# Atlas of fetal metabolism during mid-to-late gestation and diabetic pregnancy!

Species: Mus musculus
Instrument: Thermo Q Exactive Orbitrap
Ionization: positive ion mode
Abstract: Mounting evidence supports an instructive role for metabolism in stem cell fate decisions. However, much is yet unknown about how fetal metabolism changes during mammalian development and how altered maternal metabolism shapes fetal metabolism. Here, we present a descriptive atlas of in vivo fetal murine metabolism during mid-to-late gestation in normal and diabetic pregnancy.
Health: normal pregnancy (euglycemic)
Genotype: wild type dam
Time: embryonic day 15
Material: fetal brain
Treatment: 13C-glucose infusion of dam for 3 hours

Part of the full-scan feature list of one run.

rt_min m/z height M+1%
18.48 396.8468 2.4e4 -
18.48 502.8366 2.3e4 -
18.48 480.8549 2.1e4 -
18.48 626.8370 2.0e4 -
18.48 670.8005 1.9e4 -
18.48 710.8187 1.7e4 -
18.48 458.8726 1.6e4 -
18.48 440.8372 1.5e4 -
18.48 824.7661 8.6e3 -
18.54 250.8907 1.9e5 -
18.54 312.8907 1.1e5 -
18.54 290.8830 8.4e4 -
18.54 334.8725 7.8e4 -
18.54 396.8728 5.3e4 -
18.54 290.9089 4.9e4 -
18.54 228.9090 4.3e4 -
18.54 580.8107 3.3e4 -
18.54 374.8908 3.2e4 -
18.54 186.9175 3.1e4 -
18.54 268.9010 1.9e4 -
18.54 84.9116 1.7e4 -
18.54 144.8807 1.7e4 -
18.54 112.9797 1.5e4 -
18.54 224.9117 1.5e4 -
18.54 726.7909 1.3e4 -
18.54 228.0059 1.0e4 -
18.54 144.9453 9.2e3 -
18.59 266.8645 1.5e5 -
18.59 328.8647 8.0e4 -
18.59 306.8569 5.3e4 -
18.59 350.8465 4.8e4 -
18.59 574.8028 3.7e4 -
18.59 412.8467 3.5e4 -
18.59 156.9450 2.4e4 -
18.59 390.8647 2.2e4 -
18.59 272.0319 2.1e4 -
18.59 268.8625 2.0e4 -
18.59 388.8021 1.8e4 -
18.59 182.9485 6.3e3 -
18.65 322.8309 4.6e4 -
18.65 590.7768 4.3e4 -
18.65 366.8205 4.2e4 -
18.65 428.8206 3.9e4 -
18.65 612.7585 2.3e4 -
18.65 490.8208 1.9e4 -
18.65 136.9458 1.1e4 -
18.65 78.9747 9.5e3 -
18.65 284.8751 9.4e3 -
18.65 308.8808 8.6e3 -
18.71 122.9453 1.6e5 -
18.71 202.8914 5.9e4 -
18.71 80.9542 5.5e4 -
18.71 306.8829 5.4e4 -
18.71 244.8828 5.3e4 -
18.71 628.7327 2.7e4 -
18.71 728.6878 2.7e4 -
18.71 828.6436 1.6e4 -
18.71 928.5981 1.5e4 -
18.71 592.7750 1.2e4 -
18.71 466.7765 1.1e4 -
18.71 178.9024 1.0e4 -
18.76 344.8385 9.8e4 -
18.76 444.7945 5.6e4 -
18.76 606.7506 5.3e4 -
18.76 176.8113 4.9e4 -
18.76 94.9049 4.3e4 -
18.76 160.8460 4.0e4 -
18.76 506.7948 3.2e4 -
18.76 406.8389 3.1e4 -
18.76 544.7508 2.5e4 -
18.76 160.8939 2.5e4 -
18.76 706.7061 2.2e4 -
18.76 160.8953 2.2e4 -
18.76 124.9435 1.6e4 -
18.76 446.7923 1.6e4 -
18.76 340.8030 1.4e4 -
18.76 94.9260 1.3e4 -
18.76 766.6419 1.1e4 -
18.76 508.7931 9.6e3 -
18.82 198.9222 7.8e4 -
18.82 176.8989 4.9e4 -
18.82 324.8545 4.7e4 -
18.82 382.7944 4.6e4 -
18.82 644.7066 4.3e4 20
18.82 94.9541 4.1e4 -
18.82 222.9011 2.6e4 -
18.82 153.9573 2.3e4 -
18.82 164.8971 2.2e4 -
18.82 844.6182 1.9e4 -
18.82 806.6619 1.6e4 -
18.82 245.9782 1.6e4 -
18.82 482.7507 1.5e4 -
18.82 683.6922 1.4e4 -
18.82 582.7061 1.3e4 -
18.82 726.6817 1.3e4 -
18.82 846.6160 1.3e4 -
18.82 682.6613 1.3e4 -
18.82 710.6569 1.2e4 -
18.82 946.5711 1.0e4 -
18.82 546.7482 9.7e3 -
18.82 436.7234 9.4e3 -
18.82 882.5716 9.2e3 -
18.82 652.6921 8.8e3 -
18.82 922.5927 8.8e3 -
18.82 708.7043 8.5e3 -
18.82 96.9340 8.5e3 -
18.82 583.7365 8.1e3 -
18.87 322.8568 2.3e5 -
18.87 360.8124 2.1e5 5
18.87 282.8385 1.8e5 -
18.87 438.7867 1.6e5 -
18.87 218.8652 1.3e5 -
18.87 234.8391 1.1e5 -
18.87 300.8104 1.0e5 -
18.87 316.7842 1.0e5 -
18.87 79.9901 9.9e4 -
18.87 622.7245 9.8e4 10
18.87 460.7684 9.8e4 -
18.87 422.8127 8.9e4 -
18.87 638.6983 8.5e4 -
18.87 538.7426 8.2e4 -
18.87 522.7689 7.2e4 -
18.87 262.8548 7.2e4 -
18.87 398.7685 6.4e4 -
18.87 440.7845 6.2e4 -
18.87 354.7785 4.7e4 -
18.87 284.8366 4.5e4 -
18.87 172.9189 4.1e4 -
18.87 560.7244 4.1e4 -
18.87 540.7406 3.7e4 -
18.87 462.7662 3.4e4 -
18.87 760.6361 3.2e4 -
18.87 676.6539 3.2e4 -
18.87 722.6795 3.0e4 -
18.87 738.6535 3.0e4 -
18.87 524.7670 2.9e4 -
18.87 254.8642 2.8e4 -
18.87 160.9222 2.8e4 -
18.87 576.6981 2.7e4 -
18.87 744.6618 2.7e4 -
18.87 160.9545 2.7e4 -
18.87 424.8106 2.5e4 -
18.87 400.7666 2.5e4 -
18.87 160.9079 2.4e4 -
18.87 160.9064 2.4e4 -
18.87 416.7405 2.3e4 -
18.87 740.6527 2.2e4 56
18.87 98.9261 2.2e4 -
18.87 762.6349 2.1e4 -
18.87 822.6366 2.0e4 -
18.87 143.9264 1.9e4 -
18.87 346.8365 1.9e4 -
18.87 356.7767 1.8e4 -
18.87 642.6982 1.8e4 -
18.87 598.6796 1.8e4 -
18.87 380.7825 1.7e4 -
18.87 562.7227 1.7e4 -
18.87 384.7922 1.6e4 -
18.87 273.0725 1.6e4 -
18.87 944.5754 1.6e4 -
18.87 240.8856 1.5e4 -
18.87 692.6795 1.5e4 -
18.87 342.8265 1.4e4 -
18.87 840.6086 1.4e4 -
18.87 578.6964 1.3e4 -
18.87 81.9882 1.3e4 -
18.87 351.0977 1.2e4 -
18.87 691.6793 1.2e4 -
18.87 746.6608 1.2e4 -
18.87 404.7762 1.2e4 -
18.87 514.6975 1.2e4 -
18.87 962.5447 1.2e4 -
18.87 960.5458 1.1e4 -
18.87 878.5643 1.1e4 -
18.87 200.9205 1.1e4 -
18.87 180.8772 1.0e4 -
18.87 603.7139 1.0e4 -
18.87 199.8926 9.9e3 -
18.87 653.6919 9.7e3 -
18.87 480.7387 9.2e3 -
18.87 698.6351 8.9e3 -
18.87 800.5881 8.0e3 -
18.87 880.5648 7.3e3 -
18.87 669.6654 6.8e3 -
18.94 180.8709 1.2e5 -
18.94 476.7424 1.0e5 -
18.94 660.6803 5.4e4 19
18.94 240.8729 5.3e4 -
18.94 176.9016 5.3e4 -
18.94 414.7425 4.9e4 -
18.94 640.6968 4.4e4 -
18.94 94.9549 4.2e4 -
18.94 478.7405 4.1e4 -
18.94 370.7526 3.1e4 -
18.94 194.8764 2.7e4 -
18.94 176.8519 2.6e4 -
18.94 89.0689 2.4e4 -
18.94 280.8267 2.3e4 -
18.94 608.7487 2.2e4 -
18.94 176.8639 2.2e4 -
18.94 838.6101 2.0e4 -
18.94 776.6094 1.9e4 -
18.94 860.5924 1.9e4 56
18.94 176.8852 1.9e4 -
18.94 176.8436 1.7e4 -
18.94 678.6522 1.7e4 -
18.94 824.6353 1.7e4 -
18.94 724.6790 1.7e4 -
18.94 198.8979 1.6e4 -
18.94 420.7506 1.6e4 -
18.94 318.7823 1.6e4 -
18.94 176.9077 1.5e4 -
18.94 876.5670 1.3e4 -
18.94 798.5908 1.3e4 -
18.94 372.7506 1.3e4 -
18.94 236.8372 1.2e4 -
18.94 178.9365 1.2e4 -
18.94 734.6700 1.2e4 -
18.94 350.0058 1.1e4 -
18.94 752.6469 1.1e4 -
18.94 711.6558 1.0e4 -
18.94 650.6883 1.0e4 -
18.94 94.9428 9.9e3 -
18.94 792.6342 9.6e3 -
18.94 228.8848 9.6e3 -
18.94 178.8648 9.2e3 -
18.94 700.6659 9.0e3 -
18.94 808.6596 8.4e3 -
18.94 780.6087 8.4e3 -
18.94 351.1301 8.2e3 -
18.94 803.6251 8.0e3 -
18.94 602.7142 8.0e3 -
18.94 280.8432 7.2e3 -
18.94 174.9170 7.1e3 -
18.94 600.7093 6.9e3 -
19.00 288.0057 1.3e5 8
19.00 243.9798 1.1e5 -
19.00 176.8486 5.5e4 -
19.00 176.8676 4.5e4 -
19.00 176.8139 4.0e4 -
19.00 94.9058 3.7e4 -
19.00 94.9202 3.6e4 -
19.00 152.9197 2.8e4 -
19.00 160.8784 2.7e4 -
19.00 94.9407 2.3e4 -
19.00 94.9333 2.3e4 -
19.00 160.8481 2.1e4 -
19.00 421.1719 2.1e4 -
19.00 216.9087 1.6e4 -
19.00 160.9248 1.5e4 -
19.00 112.9312 1.4e4 -
19.00 498.7245 1.3e4 -
19.00 250.0062 1.3e4 -
19.00 782.6157 1.2e4 -
19.00 178.8463 1.1e4 -
19.00 253.0510 1.1e4 -
19.00 703.6692 1.1e4 -
19.00 842.6107 9.6e3 -
19.00 160.9105 8.9e3 -
19.00 159.9583 8.8e3 -
19.00 180.9854 7.8e3 -
19.00 128.0704 6.4e3 -
19.05 277.0938 7.0e4 14
19.05 232.0396 5.1e4 -
19.05 137.9799 3.3e4 -
19.05 250.1549 1.2e4 -
19.05 174.8955 1.0e4 -
19.05 569.7099 9.6e3 -
19.05 778.6080 9.6e3 -
19.05 761.6352 8.7e3 -
19.05 618.6888 8.4e3 -
19.05 784.6472 8.3e3 -
19.05 898.5466 7.9e3 -
19.05 599.7109 6.8e3 -
19.11 157.9791 1.7e4 -
19.11 250.0917 1.1e4 -
19.11 249.9473 1.0e4 -
19.11 611.7011 8.6e3 -
19.11 619.6881 8.2e3 -
19.11 568.7109 7.4e3 -
19.11 753.6466 6.5e3 -
19.17 645.7049 5.1e3 -
19.28 118.1202 8.3e3 -
19.34 101.0711 4.7e3 -
19.40 649.6888 7.7e3 -
19.40 156.9803 5.3e3 -
19.45 184.1328 4.9e3 -
19.45 256.8617 4.4e3 -
19.51 279.0920 8.2e3 -
19.51 387.9615 6.7e3 -
19.51 500.6997 5.6e3 -
19.51 668.6660 4.8e3 -
19.57 212.1302 3.9e4 -
19.57 212.0634 3.4e4 -
19.57 418.7545 1.1e4 -
19.57 118.1001 6.4e3 -
19.57 118.0723 6.4e3 -
19.57 198.0063 4.8e3 -
19.62 212.0112 5.0e4 -
19.62 336.8093 2.1e4 -
19.62 332.7875 1.0e4 -
19.62 454.7226 8.6e3 -
19.62 292.8292 7.2e3 -
19.62 189.1480 5.6e3 -
19.62 300.2004 4.7e3 -
19.68 212.1791 3.1e4 -
19.68 372.7766 1.2e4 -
19.68 236.8628 8.0e3 -
19.68 536.6672 6.4e3 -
19.68 520.6922 6.0e3 -
19.68 447.3449 4.9e3 -
19.68 134.0808 4.8e3 -
19.68 462.1443 4.5e3 -
19.68 376.8011 4.5e3 -
19.74 250.8425 2.2e4 -
19.74 234.8645 2.0e4 -
19.74 290.8310 1.3e4 -
19.74 332.8407 1.1e4 -
19.74 320.8356 1.1e4 -
19.74 374.7742 6.3e3 -
19.74 129.0656 5.3e3 -
19.74 414.7872 4.1e3 -
19.74 271.2257 3.9e3 -
19.80 212.1756 5.3e4 -
19.80 212.8513 1.1e4 -
19.80 250.8960 1.1e4 -
19.80 356.8026 1.1e4 -
19.80 438.7490 9.7e3 -
19.80 294.8851 6.2e3 -
19.80 252.8405 5.5e3 -
19.85 238.8905 1.9e4 -
19.85 274.8574 1.6e4 -
19.85 316.8143 1.2e4 -
19.85 410.8182 1.1e4 -
19.85 316.8672 9.0e3 -
19.85 372.8622 9.0e3 -
19.85 428.8207 8.4e3 -
19.85 422.7748 7.9e3 -
19.85 328.8731 6.7e3 -
19.85 235.9024 6.1e3 -
19.85 198.1229 6.0e3 -
19.85 244.9245 6.0e3 -
19.85 212.9112 5.6e3 -
19.85 421.3201 5.0e3 -
19.85 371.9878 4.9e3 -
19.85 342.8269 3.8e3 -
19.91 218.8908 2.8e4 -
19.91 328.8646 1.2e4 -
19.91 196.8777 1.0e4 -
19.91 212.1146 9.3e3 -
19.91 220.8891 9.2e3 -
19.91 212.9404 8.4e3 -
19.91 278.9113 5.7e3 -
19.91 282.8798 5.1e3 -
19.91 338.8753 3.9e3 -
19.97 142.0262 3.4e4 -
19.97 266.8647 2.4e4 -
19.97 234.8693 2.3e4 -
19.97 258.8835 1.6e4 -
19.97 394.8446 1.3e4 -
19.97 211.9566 1.2e4 -
19.97 300.8404 1.1e4 -
19.97 222.9166 9.8e3 -
19.97 290.9168 9.8e3 -
19.97 235.9562 9.1e3 -
19.97 200.9348 8.8e3 -
19.97 218.0416 6.9e3 -
19.97 350.8466 4.8e3 -
19.97 306.8574 4.5e3 -
19.97 138.9435 4.5e3 -
20.02 144.9271 2.2e5 -
20.02 209.0683 8.6e4 7
20.02 202.9174 2.9e4 -
20.02 136.9459 2.2e4 -
20.02 178.9025 2.1e4 -
20.02 289.9330 1.9e4 -
20.02 272.0320 1.9e4 -
20.02 158.9216 1.1e4 -
20.02 234.9219 1.0e4 -
20.02 180.9037 8.4e3 -
20.02 228.0061 7.0e3 -
20.02 308.8815 6.1e3 -
20.02 322.9013 5.3e3 -
20.02 313.9327 5.2e3 -
20.02 186.9177 4.9e3 -
20.02 228.9093 4.7e3 -
20.02 152.9233 4.5e3 -
20.02 266.9062 4.1e3 -
20.09 184.9195 4.9e4 -
20.09 218.8951 2.7e4 -
20.09 312.8989 1.5e4 -
20.09 219.9288 1.3e4 -
20.09 242.9095 1.3e4 -
20.09 356.8883 1.2e4 -
20.09 250.8907 1.2e4 -
20.09 378.8720 1.2e4 -
20.09 390.8759 1.1e4 -
20.09 438.8372 1.1e4 -
20.09 367.9100 9.9e3 -
20.09 284.8664 9.8e3 -
